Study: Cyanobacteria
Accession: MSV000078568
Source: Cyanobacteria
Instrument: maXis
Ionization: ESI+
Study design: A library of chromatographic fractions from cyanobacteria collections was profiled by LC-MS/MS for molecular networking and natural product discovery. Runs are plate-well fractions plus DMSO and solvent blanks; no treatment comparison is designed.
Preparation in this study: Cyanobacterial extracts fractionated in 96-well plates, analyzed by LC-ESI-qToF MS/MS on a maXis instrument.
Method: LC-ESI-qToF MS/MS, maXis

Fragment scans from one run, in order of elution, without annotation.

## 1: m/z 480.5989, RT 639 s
226.948(999)
243.943(984)
458.668(955)
399.025(882)
442.304(867)
229.271(720)
243.089(676)
206.160(661)
243.284(661)
383.214(661)
437.004(661)
270.056(646)
421.317(646)
106.952(617)
118.089(617)
279.218(617)
332.263(617)
413.214(617)
350.828(602)
415.118(602)
435.358(602)
158.958(588)
190.893(588)
325.366(588)
361.942(588)
242.273(573)
218.919(558)
239.152(558)
478.533(558)
366.904(543)
204.961(529)
206.872(529)
228.266(529)
370.802(529)

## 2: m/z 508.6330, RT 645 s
271.320(999)
306.896(828)
284.300(749)
190.891(683)
506.567(671)
371.172(658)
363.733(644)
184.895(631)
249.138(631)
252.874(605)
404.676(605)
284.341(592)
449.779(592)
467.372(592)
256.298(578)
429.236(578)
495.456(578)
506.235(578)
450.146(565)
298.064(552)
487.815(552)
237.889(526)
242.284(526)
373.161(526)
420.347(526)
506.656(526)
226.991(513)
274.896(500)
463.208(500)
478.530(500)
258.299(473)
385.878(460)
439.169(460)
257.297(447)
403.203(434)

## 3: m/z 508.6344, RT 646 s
226.949(999)
306.895(934)
443.298(698)
506.562(609)
453.762(593)
492.545(568)
263.856(503)
310.145(495)
368.657(487)
373.211(455)
158.971(414)
444.011(414)
222.883(406)
256.256(398)
238.129(390)
257.305(382)
362.045(382)
505.823(382)
357.038(374)
505.308(374)
437.784(365)
494.323(365)
165.071(357)
233.082(357)
309.826(357)
479.893(357)
324.108(349)
350.252(341)
371.171(341)
165.124(333)
231.060(333)
441.511(333)
325.816(325)
346.022(325)
396.244(325)
344.078(317)

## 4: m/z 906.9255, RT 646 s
226.951(999)
702.863(357)
362.926(178)
566.892(175)
770.847(150)
634.881(141)
634.961(128)
218.926(113)
300.050(113)
292.966(105)
158.962(101)
447.890(94)
704.908(94)
727.936(94)
431.912(90)
700.871(90)
364.876(88)
601.077(88)
701.240(86)
466.524(83)
456.846(81)
494.580(79)
572.566(79)
631.265(79)
769.097(79)
258.104(77)
352.898(77)
442.871(77)
595.843(77)
232.894(75)
341.186(75)
346.211(75)
430.901(75)
540.895(75)
735.684(75)
769.848(75)

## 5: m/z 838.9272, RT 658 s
226.950(999)
566.888(275)
158.962(174)
702.865(166)
430.913(140)
634.880(115)
498.887(98)
723.747(95)
265.954(82)
216.936(76)
498.914(75)
574.376(75)
336.922(72)
560.321(70)
716.318(70)
388.851(69)
290.898(67)
440.139(67)
568.743(67)
550.606(66)
552.770(66)
305.142(64)
635.888(64)
227.945(61)
252.162(61)
592.741(61)
296.872(60)
362.926(60)
466.532(60)
609.272(60)
708.578(60)
275.117(58)
430.976(58)
455.316(57)
505.222(57)
363.918(55)

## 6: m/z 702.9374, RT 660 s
430.911(999)
226.950(535)
362.925(297)
498.902(271)
158.961(234)
566.888(171)
634.877(120)
431.920(99)
294.934(82)
699.506(82)
147.117(75)
227.002(68)
699.661(67)
432.913(65)
669.468(64)
669.972(64)
700.471(59)
687.269(58)
673.424(57)
243.944(56)
343.144(55)
517.161(55)
293.989(54)
693.765(54)
257.100(53)
683.455(53)
229.082(52)
138.118(50)
292.030(50)
402.348(50)
510.385(50)
617.880(50)
700.675(50)
227.952(49)
433.944(49)
499.037(49)

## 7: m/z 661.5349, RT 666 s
349.196(999)
405.222(811)
350.198(484)
226.949(314)
292.969(252)
184.885(227)
362.927(196)
252.878(190)
299.209(174)
526.307(168)
250.874(160)
586.503(157)
588.703(154)
657.917(154)
320.855(148)
524.835(148)
157.042(140)
185.141(137)
312.304(137)
527.929(137)
624.840(137)
292.128(134)
491.172(129)
525.289(129)
564.389(129)
610.742(129)
632.435(129)
582.259(126)
158.966(123)
273.900(123)
391.236(123)
498.885(123)
592.824(123)
526.812(120)
586.108(120)
214.149(118)

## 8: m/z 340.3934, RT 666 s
338.343(999)
130.123(574)
228.230(553)
247.062(531)
135.003(468)
111.079(415)
144.927(404)
284.310(404)
169.814(393)
278.175(393)

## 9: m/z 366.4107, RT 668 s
349.347(999)
240.234(378)
331.332(368)
149.128(314)
268.260(285)
332.331(275)
252.878(239)
184.167(235)
135.159(207)
350.347(200)
157.102(186)
109.106(182)
350.275(178)
226.218(175)
296.305(175)
223.246(171)
111.115(164)
310.311(161)
349.770(161)
163.146(157)
281.279(157)
95.081(153)
97.100(153)
219.209(153)
170.155(150)
253.872(150)
324.324(150)
125.136(146)
235.236(146)
283.054(146)
333.350(146)
226.964(143)
254.253(143)
255.260(143)
142.116(139)
191.178(136)

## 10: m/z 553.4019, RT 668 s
497.278(999)
498.285(255)
550.628(106)
441.214(85)
550.597(59)
551.361(56)
551.624(50)
497.162(50)
111.115(49)
499.281(43)
539.453(43)
442.217(40)
550.539(40)
216.922(39)
353.100(39)
487.291(39)
513.543(38)
159.104(37)
319.802(37)
551.819(37)
464.529(36)
539.318(36)
547.014(36)
465.509(35)
487.216(35)
226.970(34)
395.722(34)
482.527(34)
286.311(33)
496.814(33)
551.679(33)
298.340(32)
519.813(31)
352.894(27)

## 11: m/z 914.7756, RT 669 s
226.952(999)
351.110(625)
857.611(555)
158.962(533)
858.641(489)
259.090(431)
912.648(431)
430.908(295)
801.529(273)
805.507(260)
236.287(251)
802.548(233)
181.048(224)
296.987(224)
375.337(224)
227.958(220)
269.084(216)
546.418(216)
333.095(211)
911.537(207)
494.565(198)
635.760(198)
700.556(198)
813.746(198)
822.753(198)
498.301(194)
528.763(194)
858.393(194)
299.089(185)
306.100(185)
305.104(180)
352.112(180)
745.481(180)
747.506(180)
781.523(180)
291.086(176)

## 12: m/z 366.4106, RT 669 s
349.346(999)
350.352(414)
170.158(376)
282.318(367)
212.199(350)
107.086(346)
139.110(337)
326.340(303)
95.086(252)
331.343(248)
226.192(235)
269.260(235)
109.101(231)
111.115(231)
195.172(218)
310.302(209)
96.088(205)
349.386(201)
142.119(196)
255.258(192)
158.961(188)
198.181(188)
251.235(188)
268.278(188)
320.859(188)
137.133(184)
296.294(184)
171.153(179)
226.222(179)
184.887(175)
283.320(175)
340.342(175)
172.121(171)
247.237(167)
110.094(162)
135.117(158)

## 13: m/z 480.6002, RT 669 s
256.304(999)
242.281(749)
271.315(541)
225.065(520)
226.955(500)
376.893(500)
380.386(437)
441.287(437)
145.049(427)
212.235(427)
270.310(416)
256.263(385)
272.333(385)
459.285(385)
477.109(385)
186.830(375)
314.155(375)
361.396(364)

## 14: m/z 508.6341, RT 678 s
226.952(999)
256.298(949)
506.573(939)
506.521(839)
306.893(739)
437.236(600)
451.794(589)
409.830(519)
444.298(519)
504.501(490)
158.964(470)
259.110(420)
412.041(420)
505.382(420)
234.977(400)
492.530(400)
334.748(390)
462.400(390)
467.989(390)
469.536(390)
505.333(390)
352.963(379)
395.850(379)
505.449(379)
216.914(370)
270.313(370)
464.508(370)
485.497(370)
303.134(360)
371.159(360)

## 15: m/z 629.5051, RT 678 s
226.952(999)
317.170(728)
158.965(635)
626.660(496)
294.937(449)
430.913(449)
313.270(395)
627.556(395)
286.834(372)
503.397(372)
278.174(364)
613.074(364)
265.148(356)
626.362(348)
346.268(341)
492.260(341)
262.159(333)
243.783(325)
625.396(325)
233.116(318)
263.127(318)
595.850(318)
627.418(318)
149.131(310)
235.163(302)
608.676(302)
314.303(287)
511.571(279)
362.936(256)

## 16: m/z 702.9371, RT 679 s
430.914(999)
226.952(871)
362.925(664)
566.888(298)
158.962(272)
431.926(200)
669.447(174)
432.919(161)
700.515(144)
498.906(135)
657.344(133)
404.169(128)
499.912(128)
289.099(126)
263.127(120)
361.150(120)
699.002(118)
226.902(111)
424.111(111)
563.438(107)
399.219(102)
227.954(100)
295.939(100)
685.506(100)
701.380(100)
241.097(98)
135.175(96)
294.885(96)
348.104(96)
208.138(94)
305.078(94)
453.711(94)
540.893(94)
661.034(94)
629.329(91)
157.844(89)

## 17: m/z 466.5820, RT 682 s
242.287(999)
464.507(772)
226.951(681)
214.222(659)
369.246(534)
270.325(522)
453.548(522)
352.251(488)
460.991(488)
464.378(477)
102.948(466)
463.362(443)
274.833(431)
445.303(431)
214.251(420)
325.105(420)
463.507(420)
270.273(409)
350.878(409)
362.920(409)
461.838(409)
158.960(397)

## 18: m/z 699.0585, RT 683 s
226.952(999)
566.885(324)
430.913(304)
629.433(258)
294.942(225)
362.924(182)
498.901(177)
158.962(149)
630.461(127)
680.634(125)
445.115(123)
237.889(101)
375.159(96)
607.462(92)
90.981(90)
439.531(90)
669.944(90)
333.168(88)
681.590(86)
268.114(81)
415.282(81)
495.571(81)
503.333(81)
568.896(79)
177.082(77)
450.180(77)
669.980(77)
670.474(77)
221.916(75)
398.839(74)
492.545(74)
633.477(74)
695.754(74)
696.510(74)
227.951(72)
311.303(72)

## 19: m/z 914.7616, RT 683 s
226.947(999)
857.604(999)
912.641(915)
407.175(806)
158.962(789)
333.093(655)
305.102(596)
311.108(596)
912.582(554)
469.364(546)
351.100(520)
807.509(504)
588.281(495)
807.755(495)
805.503(487)
372.819(436)
745.479(428)
803.586(428)
237.107(420)
247.097(420)
633.347(420)
868.257(420)
242.925(403)
489.226(403)
307.114(395)
630.370(395)
805.556(395)
911.662(395)
295.941(386)
369.131(386)
580.892(386)
599.385(386)
327.158(378)
439.230(378)
802.531(378)
910.214(378)

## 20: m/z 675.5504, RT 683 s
363.215(999)
419.240(348)
226.950(345)
673.467(310)
672.406(226)
364.213(223)
455.356(205)
640.945(188)
671.498(188)
668.380(181)
176.065(171)
621.975(171)
608.921(167)
107.965(164)
439.515(164)
227.952(160)
458.488(160)
478.374(160)
228.954(157)
249.845(157)
672.648(157)
469.919(153)
504.840(150)
643.401(150)
251.257(146)
352.798(146)
468.785(146)
320.864(143)
547.389(143)
631.647(143)
158.968(139)
234.166(139)
430.912(139)
181.086(136)
313.280(136)
360.333(136)

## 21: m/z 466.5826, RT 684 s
464.515(999)
158.964(973)
352.798(727)
226.951(587)
202.780(421)
292.300(421)
380.064(421)
357.667(394)
243.287(377)
286.810(368)
171.013(351)
270.313(333)
433.291(333)
296.325(324)
398.936(315)
388.467(307)
426.335(307)
242.281(263)

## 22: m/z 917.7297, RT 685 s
226.949(999)
351.109(684)
913.656(451)
158.963(438)
914.668(425)
857.604(403)
305.102(373)
537.250(368)
391.285(355)
362.920(342)
806.539(338)
745.538(333)
352.108(298)
915.685(298)
858.622(280)
746.488(276)
805.510(276)
802.546(267)
801.538(254)
859.633(241)
917.743(237)
311.113(232)
369.159(232)
312.126(224)
434.925(224)
241.090(219)
849.072(219)
316.090(215)
347.213(210)
870.260(210)
269.071(206)
334.048(206)
785.613(206)
128.952(202)
334.109(202)
309.907(197)

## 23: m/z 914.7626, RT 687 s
351.106(999)
226.953(780)
857.612(726)
430.923(686)
334.106(601)
334.918(554)
361.163(538)
911.646(531)
494.565(500)
592.257(476)
912.651(476)
193.216(421)
522.580(421)
247.098(398)
263.100(398)
610.905(398)
859.624(398)
806.510(390)
301.172(382)
251.095(375)
309.091(375)
200.956(367)
411.127(367)
593.325(367)
660.816(367)
162.105(359)
745.485(359)
780.599(359)
562.246(351)
830.654(351)
261.234(343)
547.251(343)
623.310(343)
179.104(335)
262.116(335)
305.105(335)

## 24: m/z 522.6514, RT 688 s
520.576(999)
270.310(690)
330.850(403)
271.321(326)
320.861(284)
520.428(280)
270.241(277)
184.889(263)
480.510(217)
388.846(207)
354.335(203)
484.271(193)
495.729(193)
271.005(189)
386.252(189)
444.937(186)

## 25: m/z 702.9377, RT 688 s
226.948(999)
430.909(766)
158.961(699)
699.492(374)
362.920(293)
566.888(239)
498.895(231)
634.881(182)
698.980(178)
294.937(173)
669.961(157)
363.921(149)
431.915(142)
700.484(126)
507.259(109)
635.877(109)
641.183(109)
287.284(103)
537.174(103)
620.305(103)
699.993(101)
700.137(101)
495.563(99)
347.215(93)
310.979(91)
395.265(91)
498.967(91)
586.145(91)
422.339(87)
417.319(85)
324.301(83)
345.150(83)
345.185(83)
387.238(83)
392.212(83)
456.846(83)

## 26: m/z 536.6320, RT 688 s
256.257(999)
408.780(778)
492.547(716)
406.759(672)
284.292(663)
534.566(654)
285.292(619)
494.529(601)
533.835(548)
533.340(531)
318.784(522)
113.133(513)
163.143(504)
270.308(486)
282.320(451)
411.897(442)
520.523(442)
534.609(425)
508.937(416)
235.928(407)
313.257(407)
200.194(389)
274.806(380)
282.273(380)
453.770(380)
507.268(380)
336.799(363)
363.777(363)
383.055(363)
226.940(354)
363.223(354)
408.821(354)
533.563(354)
200.955(345)
254.289(345)
298.899(336)

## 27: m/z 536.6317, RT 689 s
284.294(999)
534.419(942)
403.123(658)
520.592(625)
493.540(613)
425.684(602)
221.139(579)
533.440(579)
533.831(568)
533.580(545)
200.951(534)
489.796(534)
158.963(522)
253.140(522)
262.767(522)
256.259(511)
257.273(500)
285.331(500)
109.103(488)
263.125(488)
270.269(488)
399.363(488)
433.223(488)
492.543(488)
222.224(477)
534.328(465)
534.601(465)
520.556(454)
285.290(443)
381.289(443)
453.782(443)
357.805(431)
340.351(420)
517.504(420)
219.099(409)
494.512(409)

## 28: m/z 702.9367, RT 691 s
430.913(999)
226.949(604)
362.925(373)
566.887(299)
158.961(297)
699.485(233)
498.896(232)
698.988(225)
294.940(133)
432.923(78)
634.877(74)
567.901(72)
686.535(67)
228.957(62)
351.318(62)
363.933(61)
699.627(60)
213.052(57)
431.964(57)
296.942(56)
433.155(56)
354.680(54)
698.488(54)
700.495(54)
658.955(53)
151.081(51)
90.977(50)
228.261(50)
304.990(50)
398.927(50)
357.147(49)
669.980(49)
140.033(48)
227.141(48)
276.108(48)
584.592(48)

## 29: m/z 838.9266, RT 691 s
226.949(999)
430.914(285)
566.886(243)
362.924(202)
498.899(183)
702.865(170)
634.875(156)
158.964(150)
703.862(100)
90.979(84)
488.855(83)
200.958(79)
709.195(79)
294.934(77)
270.990(67)
499.905(67)
523.631(63)
835.629(63)
211.053(60)
320.856(60)
430.969(60)
500.902(60)
406.118(59)
429.252(59)
501.919(59)
299.003(57)
494.332(57)
704.599(57)
704.845(57)
124.896(56)
431.060(56)
439.489(56)
522.575(56)
567.435(56)
581.319(56)
757.539(56)

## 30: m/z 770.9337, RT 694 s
226.950(999)
430.911(422)
498.898(357)
158.961(290)
566.889(273)
362.925(271)
702.847(154)
767.504(123)
767.697(107)
161.136(105)
222.124(100)
767.647(98)
103.096(94)
709.826(94)
224.915(89)
286.897(89)
401.220(87)
227.959(85)
363.949(83)
452.549(83)
708.814(83)
149.123(80)
222.762(80)
634.941(80)
301.206(78)
702.955(78)
769.369(78)
634.878(76)
719.830(76)
362.682(74)
494.571(74)
371.155(72)
606.491(72)
662.506(72)
714.654(71)
768.574(71)

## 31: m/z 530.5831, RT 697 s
226.953(999)
158.963(972)
430.923(681)
294.934(617)
528.541(572)
353.395(509)
527.321(500)
243.937(491)
419.938(491)
362.924(445)
365.294(409)
521.279(391)
528.469(391)
352.342(363)
527.783(363)
488.480(354)
134.016(336)
90.896(327)
332.173(327)
335.256(327)
516.886(327)
528.323(327)
216.925(318)
227.951(282)

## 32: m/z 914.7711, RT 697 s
351.105(999)
226.950(634)
158.965(609)
857.597(597)
860.615(597)
294.939(505)
293.172(463)
305.092(439)
287.090(408)
911.666(402)
805.507(396)
911.568(396)
371.164(366)
407.205(366)
351.141(359)
430.909(353)
347.267(335)
633.372(335)
321.869(329)
745.471(329)
329.241(323)
310.097(317)
859.614(317)
912.640(317)
159.084(311)
715.542(311)
315.083(305)
623.393(305)
259.099(298)
566.883(298)
612.785(298)
289.109(286)
401.945(286)
481.246(286)
382.402(280)
579.123(280)

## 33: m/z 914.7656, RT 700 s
333.095(999)
351.102(999)
226.948(849)
287.083(849)
293.173(757)
912.652(692)
430.911(685)
283.117(614)
305.103(607)
575.272(485)
911.681(478)
269.081(471)
859.617(471)
651.873(464)
858.567(407)
591.252(399)
912.591(399)
881.036(378)
217.083(371)
311.104(371)
639.297(364)
657.577(364)
252.874(357)
858.618(357)
249.100(350)
169.099(342)
296.171(342)
185.133(335)
472.900(335)
260.097(328)
323.115(328)
813.393(321)
309.018(314)
487.246(314)
763.748(314)
227.954(307)

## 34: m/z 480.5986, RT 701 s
226.948(999)
242.933(941)
413.299(898)
441.354(854)
262.924(767)
464.517(724)
158.960(695)
438.466(652)
479.025(652)
200.861(623)
259.915(608)
106.953(594)
215.104(594)
284.081(594)
439.312(594)
206.874(565)
216.914(565)
255.048(565)
282.081(565)
340.956(536)
371.170(536)
306.244(521)
439.683(521)
446.424(521)
478.241(492)
478.431(492)
478.500(362)

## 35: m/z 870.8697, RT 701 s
226.952(999)
430.915(363)
158.961(336)
634.872(205)
702.871(174)
498.895(172)
362.928(158)
567.891(154)
294.934(138)
297.067(99)
593.291(97)
811.599(93)
329.135(91)
362.688(91)
635.903(91)
203.163(89)
244.104(89)
365.136(89)
556.807(89)
784.561(87)
515.893(83)
737.622(83)
770.548(83)
227.953(81)
432.918(81)
592.431(81)
593.812(81)
291.192(79)
277.060(77)
537.598(77)
867.846(77)
326.875(75)
537.423(75)
664.970(75)
716.654(75)
771.858(71)

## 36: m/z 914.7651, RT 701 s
293.171(999)
351.108(804)
857.611(618)
912.674(502)
361.167(483)
425.184(390)
241.081(386)
305.094(386)
857.664(353)
911.659(330)
799.550(302)
805.517(302)
745.481(293)
293.109(283)
158.967(270)
237.081(260)
431.910(246)
287.088(242)
790.291(242)
806.498(242)
259.088(232)
449.191(232)
306.101(228)
498.897(228)
229.081(214)
438.472(214)
575.256(214)
309.096(209)
423.222(209)
622.275(209)
352.096(205)
408.171(205)
521.273(205)
591.274(205)
245.084(200)
430.909(195)

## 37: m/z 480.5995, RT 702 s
478.542(999)
90.915(799)
256.292(719)
446.290(639)
343.143(613)
147.124(599)
372.007(559)
172.119(533)
294.947(533)
402.383(533)
213.002(520)
170.998(506)
256.267(506)
257.259(493)
302.152(493)
284.286(479)
478.494(453)

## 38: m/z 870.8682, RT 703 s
226.952(999)
566.892(424)
158.962(233)
430.918(204)
498.906(180)
362.937(132)
568.882(132)
227.957(119)
867.605(119)
194.096(114)
326.016(110)
394.276(103)
734.814(103)
388.838(101)
365.236(99)
421.297(99)
610.452(99)
294.942(97)
867.811(97)
494.932(94)
190.981(92)
665.053(92)
422.867(90)
833.852(90)
323.305(88)
354.068(88)
368.350(86)
394.019(86)
506.149(86)
530.552(86)
252.873(83)
510.573(83)
544.311(83)
786.353(83)
135.002(81)
332.923(81)

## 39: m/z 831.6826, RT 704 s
226.950(999)
719.473(478)
498.896(315)
430.913(265)
702.880(252)
362.923(247)
158.961(223)
626.845(189)
200.119(176)
702.846(171)
720.480(168)
294.933(155)
468.080(147)
721.473(142)
775.524(139)
828.714(139)
723.575(134)
185.129(131)
366.914(131)
699.842(124)
213.141(121)
233.171(121)
439.174(121)
693.837(121)
694.519(121)
342.122(118)
447.901(118)
556.858(118)
624.838(118)
187.056(116)
508.550(116)
830.130(116)
337.093(113)
519.275(113)
626.764(113)
711.097(113)

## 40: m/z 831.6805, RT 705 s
226.949(999)
719.461(523)
720.467(476)
362.918(358)
430.917(354)
494.570(329)
607.343(316)
829.674(291)
413.276(261)
299.057(257)
359.251(249)
695.852(219)
283.093(206)
609.876(202)
689.964(202)
760.798(202)
207.133(198)
158.958(194)
363.937(194)
539.372(194)
777.453(185)
218.922(181)
815.328(181)
535.262(177)
715.408(177)
775.517(177)
121.104(173)
435.870(169)
802.225(169)
183.059(164)
459.970(164)
508.547(164)
526.818(164)
556.774(164)
556.848(164)
773.462(164)
